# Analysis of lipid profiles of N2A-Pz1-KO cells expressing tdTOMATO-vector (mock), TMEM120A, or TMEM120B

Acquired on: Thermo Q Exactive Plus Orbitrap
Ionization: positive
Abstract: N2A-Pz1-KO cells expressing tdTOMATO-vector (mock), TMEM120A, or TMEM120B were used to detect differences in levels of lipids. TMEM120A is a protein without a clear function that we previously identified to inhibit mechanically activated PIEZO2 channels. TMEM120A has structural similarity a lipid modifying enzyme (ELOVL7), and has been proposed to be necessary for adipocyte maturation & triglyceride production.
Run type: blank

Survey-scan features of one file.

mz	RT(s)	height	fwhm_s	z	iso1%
370.295	421	1.0e5	12	1	29
356.279	421	9.8e4	12	-	-
420.201	424	1.6e5	12	1	29
359.206	424	7.1e4	66	-	-
394.243	425	9.0e4	59	-	-
430.243	427	6.2e4	46	-	-
331.002	428	2.3e5	53	-	-
399.198	428	5.9e4	49	-	-
416.109	429	1.2e5	42	1	17
327.008	429	7.2e5	57	1	10
414.112	430	1.1e5	42	1	20
330.008	431	7.9e4	48	-	-
428.128	431	7.0e4	35	-	-
430.125	433	6.8e4	43	-	-
333.299	436	6.4e4	40	-	-
402.227	439	9.2e5	48	-	-
333.152	439	3.9e5	54	-	-
316.126	439	3.6e5	53	-	-
416.243	440	3.6e5	47	1	29
332.296	440	3.4e5	40	-	-
310.271	440	5.9e4	38	-	-
332.149	440	1.9e6	56	-	-
337.104	441	1.9e6	58	1	19
315.122	441	1.6e6	57	-	-
306.263	441	9.6e4	64	-	-
331.300	441	9.2e4	37	-	-
403.230	442	2.3e5	46	-	-
307.247	446	2.3e5	58	-	-
329.229	447	7.5e4	58	-	-
354.284	447	2.5e5	47	-	-
304.299	447	2.1e5	19	1	23
324.274	448	1.9e5	57	-	-
358.222	454	8.4e4	45	-	-
633.351	458	6.0e4	11	1	39
431.219	460	1.9e5	23	-	-
409.237	460	3.7e5	24	-	-
488.313	460	2.8e5	11	1	27
404.219	461	1.9e5	11	1	25
343.295	461	1.6e5	22	1	22
432.250	461	1.5e5	11	1	24
